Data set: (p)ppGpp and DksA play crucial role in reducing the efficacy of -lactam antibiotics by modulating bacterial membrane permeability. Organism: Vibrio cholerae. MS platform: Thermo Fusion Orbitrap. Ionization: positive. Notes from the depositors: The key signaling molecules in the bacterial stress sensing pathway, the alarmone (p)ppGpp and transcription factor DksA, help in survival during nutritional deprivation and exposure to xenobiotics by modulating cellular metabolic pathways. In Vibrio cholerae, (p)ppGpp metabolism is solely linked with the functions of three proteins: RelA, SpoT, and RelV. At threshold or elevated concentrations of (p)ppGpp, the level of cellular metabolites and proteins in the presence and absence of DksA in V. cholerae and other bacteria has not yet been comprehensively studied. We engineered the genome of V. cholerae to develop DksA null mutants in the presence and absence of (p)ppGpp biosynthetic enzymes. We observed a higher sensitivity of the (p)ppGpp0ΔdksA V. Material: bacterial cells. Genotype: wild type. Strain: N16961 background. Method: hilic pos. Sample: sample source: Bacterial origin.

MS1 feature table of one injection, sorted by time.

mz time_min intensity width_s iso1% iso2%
526.9882 7.39 2.3e6 9 10 -
418.9890 7.39 2.2e6 11 10 2
784.9779 7.39 2.2e6 9 19 -
843.0198 7.39 2.2e6 9 21 -
500.9920 7.39 1.7e6 11 13 -
608.9913 7.39 1.6e6 9 - -
866.9811 7.39 1.3e6 9 18 -
582.9951 7.39 1.2e6 9 13 -
172.9798 7.39 1.2e6 14 4 -
925.0231 7.39 1.0e6 9 23 -
579.9705 7.39 1.0e6 9 - -
649.9928 7.39 1.0e6 9 11 -
690.9942 7.39 9.8e5 9 - -
664.9981 7.39 9.7e5 9 13 -
661.9734 7.39 8.5e5 9 8 -
516.9870 7.39 8.4e5 12 14 -
568.4916 7.39 7.1e5 9 36 -
948.9842 7.39 7.1e5 9 20 -
731.9958 7.39 6.8e5 7 - -
747.0013 7.39 6.6e5 9 18 -
743.9765 7.39 6.2e5 9 - -
527.4900 7.39 6.0e5 9 37 -
244.9540 7.39 5.5e5 14 - -
560.9821 7.39 5.5e5 9 - -
772.9973 7.39 5.2e5 5 - -
829.0043 7.39 4.8e5 9 - -
485.9868 7.39 4.5e5 9 - -
519.9805 7.39 4.3e5 9 - -
601.9835 7.39 4.0e5 9 - -
472.9972 7.39 3.8e5 12 - -
638.0121 7.39 3.8e5 5 - -
606.9563 7.39 3.7e5 11 13 17
714.9556 7.39 3.6e5 11 - -
650.4946 7.39 3.6e5 9 - -
825.9796 7.39 3.5e5 7 - -
575.9768 7.39 3.4e5 9 - -
691.4960 7.39 3.2e5 5 - -
796.9586 7.39 3.2e5 9 - -
360.9470 7.39 3.1e5 14 - -
770.9624 7.39 3.0e5 11 - -
572.9640 7.39 2.9e5 11 - -
732.4976 7.39 2.7e5 5 - -
837.9602 7.39 2.7e5 7 - -
390.9940 7.39 2.7e5 12 - -
662.4753 7.39 2.6e5 7 - -
694.9877 7.39 2.6e5 9 - -
683.9868 7.39 2.6e5 7 - -
490.9626 7.39 2.6e5 11 - -
621.4738 7.39 2.5e5 9 - -
724.9879 7.39 2.5e5 9 - -
498.4692 7.39 2.4e5 11 - -
531.9612 7.39 2.3e5 11 28 -
283.2244 7.39 2.3e5 16 15 -
911.0074 7.39 2.3e5 9 - -
613.9641 7.39 2.1e5 9 - -
616.9780 7.39 2.1e5 9 - -
703.4767 7.39 2.1e5 9 - -
786.9574 7.39 2.1e5 12 - -
695.9670 7.39 2.1e5 7 - -
785.4796 7.39 2.1e5 7 - -
776.9911 7.39 1.9e5 7 - -
744.4786 7.39 1.8e5 7 - -
919.9641 7.39 1.8e5 5 - -
660.9644 7.39 1.6e5 12 - -
950.9642 7.39 1.6e5 11 - -
900.9760 7.39 1.5e5 7 - -
993.0109 7.39 1.4e5 7 - -
657.9798 7.39 1.3e5 7 - -
633.4542 7.39 1.2e5 9 - -
800.9522 7.39 1.2e5 11 - -
561.4834 7.39 1.1e5 7 - -
838.4621 7.39 1.0e5 7 - -
284.9725 7.42 4.6e6 18 6 7
366.9755 7.42 2.3e6 14 9 8
448.9785 7.42 1.6e6 14 10 6
530.9816 7.42 8.3e5 12 14 7
612.9846 7.42 4.5e5 11 14 -
534.9752 7.42 3.9e5 7 - -
554.9428 7.42 2.9e5 14 - -
546.9559 7.42 2.7e5 11 - -
636.9458 7.42 2.1e5 14 - -
352.9599 7.42 1.9e5 14 - -
710.9615 7.42 1.7e5 9 - -
628.9589 7.42 1.7e5 7 - -
587.9572 7.42 1.6e5 11 - -
505.9544 7.42 1.6e5 7 - -
434.9630 7.42 1.4e5 9 - -
718.9489 7.42 1.4e5 14 - -
751.9636 7.42 1.4e5 7 - -
669.9600 7.42 1.3e5 9 - -
646.9124 7.42 1.2e5 14 - -
517.9348 7.42 1.2e5 11 - -
722.9424 7.42 1.1e5 11 - -
516.9666 7.42 1.0e5 14 - -
210.9566 7.45 2.6e5 16 - -
472.9398 7.45 2.4e5 16 - -
300.9463 7.45 2.1e5 9 - -
132.9050 7.45 2.0e5 5 - -
348.9261 7.45 1.2e5 5 - -
144.9276 7.48 1.4e6 9 - -
234.9178 7.48 4.8e5 7 - -
168.9460 7.48 3.3e5 7 - -
274.9103 7.48 2.6e5 5 - -
266.9231 7.48 2.4e5 11 - -
203.2230 7.48 1.7e5 723 - -
292.8764 7.48 1.3e5 5 - -
226.9046 7.48 1.2e5 5 - -
146.9256 7.48 1.1e5 9 - -
332.8948 7.48 1.1e5 5 - -
218.9433 7.51 2.3e5 11 - -
78.9558 7.51 2.1e5 14 - -
250.8917 7.51 1.7e5 7 - -
184.9200 7.51 1.4e5 9 - -
136.9402 7.53 2.1e5 41 4 17
160.9015 7.59 4.0e5 50 1 15
136.0618 7.77 1.1e5 734 7 -
147.1129 8.51 2.8e5 12 8 -
175.1190 8.63 2.2e5 14 7 -
130.0976 8.63 1.1e5 16 - -
94.9297 9.52 1.3e5 675 - -
176.8754 10.97 3.0e5 668 - -
140.0020 13.43 1.2e5 671 - -
135.1017 14.52 1.3e5 680 9 -
163.1329 16.74 1.1e5 678 - -
445.1201 17.87 1.1e5 312 - -
462.1469 18.31 1.3e6 298 29 20
139.1118 18.37 1.7e5 318 - -
122.0813 18.46 1.5e5 739 - -
304.2483 18.46 1.3e5 384 - -
419.3157 18.58 1.2e5 742 - -
139.1118 19.02 1.6e5 50 - -
163.1329 19.29 1.2e5 78 - -
276.1959 19.55 1.1e5 12 16 -
279.1592 19.61 4.4e5 11 19 -
526.4315 19.61 1.5e5 9 30 -
570.4577 19.61 1.4e5 7 32 -
482.4052 19.61 1.4e5 9 30 -
438.3790 19.61 1.2e5 9 24 -
614.4839 19.61 1.1e5 9 35 -
149.0234 19.64 2.3e5 11 8 -
317.1150 19.64 1.2e5 9 17 -
297.0583 19.67 5.6e5 9 11 17
116.0530 19.67 1.9e5 11 5 -
251.9811 19.67 1.0e5 12 - -
391.2844 19.70 1.3e5 12 25 -
360.9783 19.70 1.2e5 14 - -
371.3157 19.70 1.2e5 14 22 -
680.4802 19.94 2.0e5 21 42 11
532.4395 19.97 2.2e5 20 37 7
553.3688 20.00 1.5e5 23 32 11
176.8754 20.06 2.6e5 142 - -
160.9014 20.09 1.1e5 140 - -
242.2844 20.29 1.6e6 11 17 1
94.9297 20.44 1.1e5 176 - -
130.1591 20.86 1.1e5 36 9 -
143.1180 21.74 1.0e5 121 - -
